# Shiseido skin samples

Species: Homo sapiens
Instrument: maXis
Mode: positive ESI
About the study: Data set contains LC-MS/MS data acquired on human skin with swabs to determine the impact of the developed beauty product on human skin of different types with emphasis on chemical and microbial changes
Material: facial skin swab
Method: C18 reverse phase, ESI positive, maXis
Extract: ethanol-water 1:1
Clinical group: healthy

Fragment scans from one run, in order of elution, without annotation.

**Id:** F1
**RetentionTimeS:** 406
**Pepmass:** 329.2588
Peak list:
121.100  221
123.117  130
135.116  122
219.210  403
220.213  128
237.222  999
238.227  189
255.231  259
311.258  531
312.270  106
END

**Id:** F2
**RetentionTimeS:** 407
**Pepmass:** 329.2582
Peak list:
95.086  142
109.101  180
121.100  267
135.115  139
219.210  876
237.218  999
238.227  126
255.226  223
311.260  290
312.270  110
END

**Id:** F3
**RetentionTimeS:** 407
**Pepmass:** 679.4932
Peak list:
147.119  197
351.248  999
352.252  162
352.274  156
368.721  197
399.299  163
576.974  173
677.347  384
677.405  221
677.476  351
END

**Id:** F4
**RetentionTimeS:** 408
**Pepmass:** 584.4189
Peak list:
103.074  86
225.057  110
227.202  999
227.242  95
255.168  95
265.148  86
359.287  90
424.706  126
557.434  114
567.332  86
END

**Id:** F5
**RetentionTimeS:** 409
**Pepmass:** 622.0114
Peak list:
246.988  287
285.952  259
351.979  259
390.355  231
433.262  264
540.008  453
541.007  338
558.039  266
619.431  999
620.446  660
END

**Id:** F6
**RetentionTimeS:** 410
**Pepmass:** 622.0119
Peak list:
199.162  235
207.866  321
245.939  238
267.941  495
331.948  369
338.104  235
515.836  269
540.009  483
619.439  999
620.444  290
END

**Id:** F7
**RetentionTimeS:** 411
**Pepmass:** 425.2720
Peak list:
148.882  999
159.122  892
323.221  621
324.343  795
339.246  601
378.870  892
393.832  776
394.851  795
422.847  582
423.192  728
END

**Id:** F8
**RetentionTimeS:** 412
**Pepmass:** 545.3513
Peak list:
97.060  743
149.130  902
187.149  760
203.082  725
273.138  787
320.184  708
339.385  999
411.944  849
480.842  778
542.326  778
END

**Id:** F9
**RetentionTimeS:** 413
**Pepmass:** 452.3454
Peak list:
103.072  19
227.200  999
228.203  146
304.312  12
367.037  10
375.223  12
419.791  12
435.326  56
436.343  12
END

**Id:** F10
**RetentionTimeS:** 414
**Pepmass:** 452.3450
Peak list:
103.076  17
125.094  19
130.035  18
177.024  17
227.199  999
228.204  185
342.861  19
397.874  24
433.329  23
435.325  26
END

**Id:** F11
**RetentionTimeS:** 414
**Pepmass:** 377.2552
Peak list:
195.124  743
250.868  586
285.326  669
319.171  653
329.202  471
334.193  496
336.359  446
357.188  446
359.235  661
367.213  999
END

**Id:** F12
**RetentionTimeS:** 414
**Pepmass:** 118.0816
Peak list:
117.041  124
118.033  576
118.087  999
118.138  228
END

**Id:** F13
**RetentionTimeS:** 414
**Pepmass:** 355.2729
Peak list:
98.104  685
135.110  471
137.130  604
179.185  552
252.846  534
263.241  999
287.910  500
316.829  685
331.303  610
337.267  616
END

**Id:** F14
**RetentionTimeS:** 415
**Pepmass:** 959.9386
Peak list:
215.174  643
407.033  770
452.485  711
507.485  677
526.057  863
762.611  914
781.716  770
810.155  584
840.566  533
957.981  999
END

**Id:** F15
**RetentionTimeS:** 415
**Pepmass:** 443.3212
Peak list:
105.053  500
189.077  452
263.083  417
295.335  999
298.912  452
310.795  369
360.111  362
384.210  452
405.258  568
412.741  622
END

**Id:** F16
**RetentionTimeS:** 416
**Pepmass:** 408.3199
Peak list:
133.971  54
156.995  68
179.104  58
227.199  999
228.207  227
263.081  37
317.190  43
319.144  46
365.922  45
377.268  52
END

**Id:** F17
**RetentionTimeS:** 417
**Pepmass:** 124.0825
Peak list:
82.066  999
97.077  802
END

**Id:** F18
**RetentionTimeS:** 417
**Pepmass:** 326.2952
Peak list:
84.086  663
129.061  736
266.035  598
303.179  999
307.251  693
307.904  415
308.906  904
313.709  751
318.205  641
324.283  437
END

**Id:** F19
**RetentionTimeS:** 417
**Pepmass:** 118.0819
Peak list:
117.066  326
118.035  283
118.085  999
END

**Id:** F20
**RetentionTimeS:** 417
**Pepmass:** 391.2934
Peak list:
123.114  143
149.021  224
195.905  183
209.141  153
227.197  999
227.289  185
281.110  143
377.330  171
389.186  238
389.258  132
END

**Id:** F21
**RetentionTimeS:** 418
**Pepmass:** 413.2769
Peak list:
101.073  728
247.082  803
250.865  912
260.987  803
275.073  803
278.198  771
319.290  999
331.112  901
353.260  749
385.046  869
END

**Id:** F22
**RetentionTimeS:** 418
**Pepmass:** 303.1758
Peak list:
95.084  140
139.092  123
187.152  120
251.192  116
267.163  246
269.275  136
285.171  999
285.203  170
285.229  109
293.237  109
END

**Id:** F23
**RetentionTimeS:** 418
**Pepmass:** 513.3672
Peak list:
192.906  87
267.166  202
285.171  263
303.181  999
321.190  85
494.816  80
495.376  249
495.472  85
496.377  114
513.372  371
END

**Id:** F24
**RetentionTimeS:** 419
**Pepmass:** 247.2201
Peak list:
83.046  94
85.103  75
123.119  66
176.125  103
183.014  67
196.130  103
206.987  63
211.063  91
229.215  999
230.221  280
END

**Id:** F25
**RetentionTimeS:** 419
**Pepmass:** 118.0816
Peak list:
117.074  173
118.034  274
118.087  999
END

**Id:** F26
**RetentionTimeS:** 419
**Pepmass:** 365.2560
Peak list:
158.991  474
189.007  268
225.040  388
227.199  999
331.222  502
337.164  411
342.157  297
344.203  422
362.999  211
363.172  285
END

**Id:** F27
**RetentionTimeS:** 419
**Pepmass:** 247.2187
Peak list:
124.085  86
135.117  123
153.151  34
160.038  141
205.169  94
210.183  102
228.104  157
229.216  999
243.114  50
END

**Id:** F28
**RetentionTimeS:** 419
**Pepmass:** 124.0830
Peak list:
124.034  361
124.085  999
124.104  267
END

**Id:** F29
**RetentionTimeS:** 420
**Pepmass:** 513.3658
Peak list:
205.135  429
249.151  446
303.186  999
341.212  468
377.264  446
380.966  497
441.169  446
495.367  608
507.522  472
513.372  736
END

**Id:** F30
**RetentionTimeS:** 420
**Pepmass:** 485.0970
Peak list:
261.098  552
307.220  329
307.909  329
328.246  357
334.862  402
431.812  374
447.263  382
465.215  999
466.220  938
483.216  435
END

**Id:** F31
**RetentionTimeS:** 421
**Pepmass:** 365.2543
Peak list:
174.061  379
184.173  286
227.202  999
241.110  344
318.177  143
321.159  321
335.201  298
END

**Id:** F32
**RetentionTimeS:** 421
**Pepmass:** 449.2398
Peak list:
155.018  80
211.029  97
285.237  87
332.136  100
351.184  101
369.294  999
370.295  153
405.226  86
412.833  76
447.232  115
END

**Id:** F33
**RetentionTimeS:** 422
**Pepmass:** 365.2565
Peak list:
134.883  646
157.100  828
168.824  192
169.101  727
177.093  928
300.884  888
305.187  424
347.318  999
END

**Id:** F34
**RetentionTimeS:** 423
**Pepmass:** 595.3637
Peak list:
89.058  54
103.076  83
147.100  74
227.129  53
255.233  999
256.232  207
398.850  61
592.376  397
592.879  344
593.379  200
END

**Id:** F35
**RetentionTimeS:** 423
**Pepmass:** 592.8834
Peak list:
131.000  79
141.165  76
177.112  136
221.137  113
255.232  999
256.234  96
405.687  69
589.873  118
590.419  122
592.876  219
END

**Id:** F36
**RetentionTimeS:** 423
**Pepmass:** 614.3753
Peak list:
89.075  606
177.119  599
255.228  999
267.204  530
339.254  612
416.364  530
435.319  549
497.790  749
552.293  556
612.371  768
END

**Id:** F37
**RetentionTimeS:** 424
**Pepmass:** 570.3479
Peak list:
103.072  69
104.076  66
115.072  73
133.085  96
177.108  93
255.233  999
256.234  113
461.264  73
509.245  104
567.852  96
END

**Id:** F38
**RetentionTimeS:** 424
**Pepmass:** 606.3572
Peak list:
109.101  289
190.086  350
243.142  259
255.229  999
256.234  323
519.273  259
555.279  262
603.439  378
603.880  253
604.364  253
END

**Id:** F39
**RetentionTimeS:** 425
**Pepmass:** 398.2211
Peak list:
149.022  999
150.026  123
167.031  96
233.120  151
240.103  228
266.081  80
267.085  76
268.095  162
296.126  159
297.129  102
END

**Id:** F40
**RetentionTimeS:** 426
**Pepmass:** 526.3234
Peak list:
103.076  175
111.119  73
133.087  101
255.232  999
255.280  120
256.236  431
283.181  119
315.226  92
515.348  103
523.327  96
END

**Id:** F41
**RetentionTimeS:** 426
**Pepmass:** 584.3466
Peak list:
255.232  999
256.234  500
265.161  584
279.818  373
309.279  607
387.269  365
451.248  380
515.336  369
562.367  403
570.983  415
END

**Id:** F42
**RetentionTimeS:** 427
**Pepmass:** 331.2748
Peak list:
95.083  165
97.099  122
123.118  121
239.238  444
257.245  137
275.258  92
312.201  113
313.272  999
314.275  194
329.197  269
END

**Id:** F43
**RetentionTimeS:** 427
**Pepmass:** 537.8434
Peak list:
95.086  29
103.075  103
147.100  33
225.099  30
255.230  999
256.233  188
317.205  27
427.271  37
457.358  44
535.378  38
END

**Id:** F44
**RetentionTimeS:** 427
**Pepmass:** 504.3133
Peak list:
103.074  85
133.088  82
163.030  56
177.117  62
211.209  74
221.138  60
255.230  999
256.231  179
471.311  49
501.825  91
END

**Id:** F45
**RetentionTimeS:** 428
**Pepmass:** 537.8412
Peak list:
103.078  151
172.066  182
173.122  170
241.066  163
255.232  668
289.152  212
312.297  165
457.348  999
458.346  509
526.491  163
END

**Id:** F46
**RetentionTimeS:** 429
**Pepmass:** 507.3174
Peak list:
103.074  137
117.090  83
255.232  999
256.239  154
360.861  90
474.801  75
480.485  83
490.962  77
497.259  86
504.302  88
END

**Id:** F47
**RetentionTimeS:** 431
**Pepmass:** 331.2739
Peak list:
95.084  141
97.098  58
165.168  66
239.238  653
240.238  171
275.255  88
311.184  84
313.273  999
314.274  133
329.196  72
END

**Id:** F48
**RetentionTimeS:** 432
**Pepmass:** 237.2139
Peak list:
94.076  965
109.099  632
137.130  444
151.149  700
173.953  862
190.001  154
219.216  999
END

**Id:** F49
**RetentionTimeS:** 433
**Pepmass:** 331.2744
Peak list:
81.069  127
85.104  144
239.238  999
240.240  132
257.248  160
311.190  144
312.187  161
313.275  739
314.274  274
329.200  359
END

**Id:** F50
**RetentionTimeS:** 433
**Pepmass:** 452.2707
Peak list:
95.082  79
103.078  80
213.105  78
218.965  92
225.107  93
239.153  75
255.232  999
256.233  144
257.236  157
450.727  75
END

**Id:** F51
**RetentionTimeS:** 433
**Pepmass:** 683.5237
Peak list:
143.108  118
240.928  130
245.098  126
314.208  116
353.262  999
354.263  141
359.987  110
589.439  128
609.915  121
621.036  129
END

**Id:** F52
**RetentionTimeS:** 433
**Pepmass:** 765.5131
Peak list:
184.072  954
191.122  954
383.227  899
397.912  999
410.070  999
413.268  933
423.241  832
499.295  922
596.791  888
623.346  788
END

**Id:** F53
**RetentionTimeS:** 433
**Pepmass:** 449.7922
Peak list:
197.011  50
211.205  67
228.153  66
255.231  999
256.234  107
317.200  63
344.186  54
375.201  52
383.220  57
401.180  64
END

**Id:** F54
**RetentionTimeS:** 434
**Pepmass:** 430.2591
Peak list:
141.061  163
251.077  114
255.233  999
326.884  150
335.147  115
341.312  111
359.879  132
382.772  165
419.215  111
428.257  250
END

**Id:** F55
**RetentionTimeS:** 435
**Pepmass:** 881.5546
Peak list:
123.041  999
255.243  874
267.139  714
405.205  705
496.159  776
603.311  883
623.740  901
695.265  946
838.408  812
879.006  901
END

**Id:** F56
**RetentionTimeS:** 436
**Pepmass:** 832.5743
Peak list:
190.093  222
255.229  999
375.087  237
412.068  231
441.274  231
452.208  225
460.796  253
472.155  356
573.485  393
594.465  244
END

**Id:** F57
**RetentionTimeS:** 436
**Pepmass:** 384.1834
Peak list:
97.068  393
143.014  278
152.057  616
250.977  204
272.070  999
340.202  422
345.817  522
346.228  333
366.371  194
382.451  273
END

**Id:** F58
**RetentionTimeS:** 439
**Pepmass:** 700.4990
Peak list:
103.074  29
147.103  24
255.232  999
256.234  167
257.234  26
683.500  22
END

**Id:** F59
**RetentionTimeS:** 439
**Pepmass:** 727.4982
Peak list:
95.060  75
147.101  170
255.231  999
256.236  191
387.306  117
446.860  72
633.452  95
664.799  65
704.915  74
725.458  79
END

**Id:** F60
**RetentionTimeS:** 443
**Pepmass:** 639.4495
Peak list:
103.071  135
255.233  999
256.233  377
311.294  294
344.211  156
441.033  126
621.429  130
631.418  194
636.399  166
637.385  156
END

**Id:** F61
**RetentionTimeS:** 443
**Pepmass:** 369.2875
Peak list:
82.023  322
173.128  190
184.884  223
191.010  240
201.021  214
259.123  217
325.199  205
343.185  205
367.242  202
367.284  999
END

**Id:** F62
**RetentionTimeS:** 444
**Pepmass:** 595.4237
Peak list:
103.078  61
113.055  33
147.102  126
172.107  45
174.991  37
255.231  999
256.235  280
311.290  53
475.306  49
575.780  36
END

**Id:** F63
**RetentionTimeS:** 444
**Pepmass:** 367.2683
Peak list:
152.146  485
184.939  742
197.020  409
217.034  467
231.054  473
235.052  386
318.792  403
320.180  520
361.187  403
365.134  999
END

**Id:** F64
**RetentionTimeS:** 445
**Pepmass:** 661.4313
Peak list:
144.089  662
219.140  548
225.063  548
305.242  662
312.302  999
519.269  608
541.353  584
607.351  734
628.461  535
659.437  800
END

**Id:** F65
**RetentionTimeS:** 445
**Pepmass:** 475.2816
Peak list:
251.044  999
252.044  172
279.238  105
307.109  933
308.117  135
363.175  931
363.431  102
364.167  214
419.231  515
419.395  112
END

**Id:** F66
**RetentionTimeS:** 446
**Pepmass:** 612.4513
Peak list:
115.962  97
123.079  157
147.099  137
211.169  110
240.179  130
255.187  102
255.232  999
256.240  101
311.295  133
393.334  102
END

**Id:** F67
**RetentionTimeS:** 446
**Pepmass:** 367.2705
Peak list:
107.958  807
143.004  778
183.030  567
184.886  653
214.110  701
217.036  999
254.125  874
320.863  586
343.172  576
365.136  893
END

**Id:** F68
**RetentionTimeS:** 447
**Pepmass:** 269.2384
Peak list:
111.079  359
149.130  262
163.158  239
185.147  249
195.180  249
200.186  272
233.225  803
234.236  320
251.236  999
252.250  252
END

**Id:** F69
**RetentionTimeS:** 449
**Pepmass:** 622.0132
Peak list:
201.151  263
245.929  286
246.920  286
311.291  351
358.970  292
413.982  444
516.129  280
540.004  418
540.070  298
620.390  999
END

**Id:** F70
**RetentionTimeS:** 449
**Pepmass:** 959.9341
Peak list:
105.070  783
226.165  669
291.159  792
473.375  801
636.092  735
660.020  641
672.615  641
748.690  764
898.787  999
957.566  792
END

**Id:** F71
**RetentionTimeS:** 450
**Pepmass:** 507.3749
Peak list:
164.068  140
173.132  133
219.095  186
255.113  185
255.232  999
256.229  161
296.913  160
297.185  150
309.289  140
388.331  175
END

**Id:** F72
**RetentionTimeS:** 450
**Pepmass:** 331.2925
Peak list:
96.014  999
99.063  989
183.209  826
196.866  785
208.023  489
283.239  734
287.149  602
294.888  744
313.299  785
329.150  581
END

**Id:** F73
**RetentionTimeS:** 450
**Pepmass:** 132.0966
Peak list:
87.095  353
88.018  94
112.014  432
124.963  360
132.099  999
END

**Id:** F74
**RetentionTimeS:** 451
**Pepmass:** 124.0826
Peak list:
107.063  21
124.085  999
END

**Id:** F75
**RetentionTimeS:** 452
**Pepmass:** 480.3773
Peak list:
103.068  108
255.190  96
255.233  999
256.233  270
257.241  108
285.180  86
304.796  112
399.285  112
462.344  93
463.345  114
END

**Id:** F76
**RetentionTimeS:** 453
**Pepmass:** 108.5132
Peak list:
88.014  307
90.504  310
98.515  385
99.532  310
100.511  286
108.516  999
END

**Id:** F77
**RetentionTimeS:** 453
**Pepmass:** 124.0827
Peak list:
105.935  100
124.085  999
END

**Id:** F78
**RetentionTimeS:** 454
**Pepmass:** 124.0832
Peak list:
123.089  158
124.037  132
124.087  999
124.215  17
124.268  26
END

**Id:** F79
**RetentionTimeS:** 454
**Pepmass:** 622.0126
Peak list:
254.920  243
309.957  266
312.292  233
333.941  209
351.960  274
393.977  221
456.009  346
477.983  279
540.004  554
620.393  999
END

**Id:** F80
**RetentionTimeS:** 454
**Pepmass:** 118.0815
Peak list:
118.087  999
END

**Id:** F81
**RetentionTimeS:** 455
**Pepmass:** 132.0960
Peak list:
86.094  999
107.128  112
115.964  380
END

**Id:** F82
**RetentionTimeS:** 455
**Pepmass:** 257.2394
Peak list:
85.099  598
89.060  999
95.089  625
101.051  812
103.067  840
167.143  691
187.160  924
216.089  644
216.112  579
239.141  598
END

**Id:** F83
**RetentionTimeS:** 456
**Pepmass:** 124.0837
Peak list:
123.092  172
123.115  124
124.037  150
124.086  999
124.118  156
124.168  33
END

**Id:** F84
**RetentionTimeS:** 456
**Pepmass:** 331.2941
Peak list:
117.073  717
149.064  905
171.012  688
270.845  659
295.193  427
297.213  594
313.198  680
313.304  999
314.206  478
315.193  615
END

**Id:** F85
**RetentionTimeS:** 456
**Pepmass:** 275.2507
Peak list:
89.061  85
95.090  44
125.095  40
153.128  74
218.153  43
246.144  47
256.224  47
257.247  999
258.254  113
268.045  37
END

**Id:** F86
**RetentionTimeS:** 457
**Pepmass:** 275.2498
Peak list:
89.056  56
95.086  90
97.065  55
117.087  61
135.113  69
145.118  62
167.139  37
221.112  50
257.247  999
258.254  169
END

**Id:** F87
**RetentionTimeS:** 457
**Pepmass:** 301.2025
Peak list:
95.015  643
132.932  401
132.956  108
258.253  363
283.259  999
END

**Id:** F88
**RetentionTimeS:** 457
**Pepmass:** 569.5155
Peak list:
281.095  234
331.215  999
333.237  302
334.274  260
339.902  194
349.233  339
424.281  202
452.372  205
551.432  202
552.462  242
END

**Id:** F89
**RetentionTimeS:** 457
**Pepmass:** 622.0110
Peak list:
113.071  348
225.042  389
227.923  448
230.984  424
455.984  489
494.015  341
531.653  400
540.003  358
558.026  444
620.379  999
END

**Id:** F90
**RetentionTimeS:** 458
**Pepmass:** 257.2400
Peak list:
103.074  735
125.131  943
141.983  896
169.051  679
198.085  688
208.127  915
214.940  849
215.929  745
219.208  999
251.904  575
END

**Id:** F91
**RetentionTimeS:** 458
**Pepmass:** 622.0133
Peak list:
185.126  364
207.102  396
248.004  409
254.920  445
267.944  423
290.931  414
338.195  360
415.974  477
475.996  999
478.852  432
END

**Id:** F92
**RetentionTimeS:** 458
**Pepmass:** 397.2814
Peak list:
145.018  749
221.089  825
350.882  793
368.199  879
369.200  977
372.164  847
379.159  890
379.229  706
381.285  999
395.367  923
END

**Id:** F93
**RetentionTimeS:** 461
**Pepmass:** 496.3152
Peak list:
89.053  980
90.060  999
103.077  733
179.141  647
223.090  838
232.129  847
252.047  647
355.287  895
373.706  733
427.316  866
END

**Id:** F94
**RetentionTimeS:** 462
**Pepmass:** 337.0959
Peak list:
203.060  228
280.145  594
292.198  999
327.201  872
END

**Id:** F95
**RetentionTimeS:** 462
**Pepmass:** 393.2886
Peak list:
162.905  704
229.166  806
279.132  397
295.208  761
312.848  829
372.207  727
391.281  999
END

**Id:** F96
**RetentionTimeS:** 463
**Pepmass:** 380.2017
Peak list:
175.993  278
199.022  360
203.020  438
217.029  270
239.059  273
253.093  348
339.183  672
357.191  999
359.200  296
359.267  330
END

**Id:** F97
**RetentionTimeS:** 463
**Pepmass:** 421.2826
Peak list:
137.131  723
205.121  517
288.112  999
340.176  687
345.240  758
357.195  651
358.190  607
360.310  624
399.205  643
419.344  901
END

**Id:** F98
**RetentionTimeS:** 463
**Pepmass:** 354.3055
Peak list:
115.073  854
193.012  387
239.075  395
292.136  806
313.201  274
321.208  314
321.734  153
331.301  999
335.329  500
339.224  523
END

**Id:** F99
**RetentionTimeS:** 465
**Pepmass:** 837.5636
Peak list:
236.133  493
427.161  681
447.118  579
452.206  760
473.214  550
511.321  543
730.433  558
765.527  493
833.604  999
835.543  840
END

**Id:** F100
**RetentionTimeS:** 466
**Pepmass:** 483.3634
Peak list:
115.997  395
147.100  276
231.212  288
243.052  257
315.959  276
385.338  312
399.217  288
425.398  260
480.939  316
481.355  999
END

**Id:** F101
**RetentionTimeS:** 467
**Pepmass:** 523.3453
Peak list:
184.885  496
227.196  482
243.990  510
282.948  754
319.283  446
342.915  489
392.872  517
465.316  999
489.424  517
521.318  431
END

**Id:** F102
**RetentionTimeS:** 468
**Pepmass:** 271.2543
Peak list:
89.062  999
101.057  658
139.112  500
167.135  716
178.157  566
202.125  816
205.126  732
234.739  566
251.911  441
252.236  575
END

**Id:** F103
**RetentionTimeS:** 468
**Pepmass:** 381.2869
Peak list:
195.113  587
217.031  824
323.182  247
364.309  515
369.083  999
378.867  299
END

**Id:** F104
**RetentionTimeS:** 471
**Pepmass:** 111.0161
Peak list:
97.006  999
98.978  851
END

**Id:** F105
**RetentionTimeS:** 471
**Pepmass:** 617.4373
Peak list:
134.981  348
165.014  483
184.889  381
191.067  358
235.090  358
249.930  372
307.160  330
501.218  548
544.787  330
614.425  999
END

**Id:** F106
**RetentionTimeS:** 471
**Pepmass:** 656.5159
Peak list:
133.079  773
135.075  664
183.212  999
282.190  625
349.247  719
415.268  640
421.431  937
451.244  695
621.324  578
639.511  922
END

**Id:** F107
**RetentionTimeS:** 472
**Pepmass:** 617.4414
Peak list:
155.109  462
340.291  497
371.225  417
467.386  434
572.151  491
575.124  417
591.979  474
614.336  525
614.510  457
615.430  999
END

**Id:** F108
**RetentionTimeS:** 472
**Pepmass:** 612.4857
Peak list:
89.060  959
163.895  762
177.113  742
311.280  643
363.297  752
371.237  890
433.325  712
470.966  861
595.471  999
596.465  703
END

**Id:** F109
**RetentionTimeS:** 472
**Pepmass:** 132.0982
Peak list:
80.995  143
86.097  704
88.005  161
109.018  238
132.101  999
END

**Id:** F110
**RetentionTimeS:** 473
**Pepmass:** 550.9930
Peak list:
133.077  222
133.973  208
184.899  292
327.197  303
328.766  199
365.205  205
386.863  364
399.330  240
528.990  344
536.999  999
END

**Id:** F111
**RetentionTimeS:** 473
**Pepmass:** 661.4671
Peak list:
117.091  518
175.142  863
183.174  548
187.086  766
353.237  781
363.249  556
412.372  541
628.685  608
658.432  563
659.474  999
END

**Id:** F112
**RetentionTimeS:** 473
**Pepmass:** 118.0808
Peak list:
108.520  999
END

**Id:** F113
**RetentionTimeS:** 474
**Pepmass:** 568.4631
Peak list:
98.124  382
113.061  999
253.267  713
278.909  565
327.215  434
430.341  730
433.839  634
526.213  565
540.506  643
551.566  608
END

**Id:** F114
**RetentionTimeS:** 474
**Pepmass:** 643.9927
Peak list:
82.945  956
159.175  736
309.276  702
349.264  769
393.298  999
463.973  746
515.184  846
590.017  769
640.258  846
641.497  856
END

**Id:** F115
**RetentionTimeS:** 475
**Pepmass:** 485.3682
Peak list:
97.063  999
250.977  642
316.305  169
409.926  633
458.763  330
482.971  446
END

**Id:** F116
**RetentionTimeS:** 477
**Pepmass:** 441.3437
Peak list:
90.974  545
176.078  790
241.199  736
309.985  481
310.820  463
341.929  626
371.842  363
400.070  999
422.351  527
438.491  617
END

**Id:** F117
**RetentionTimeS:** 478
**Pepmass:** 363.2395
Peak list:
107.084  447
138.997  459
150.031  198
158.960  371
177.095  236
195.123  476
251.124  999
256.252  430
257.960  358
334.312  430
END

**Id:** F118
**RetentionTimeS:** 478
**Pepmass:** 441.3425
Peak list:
201.107  999
233.192  874
270.861  721
298.263  902
331.823  735
383.309  749
395.316  805
398.848  902
403.201  888
439.242  500
END
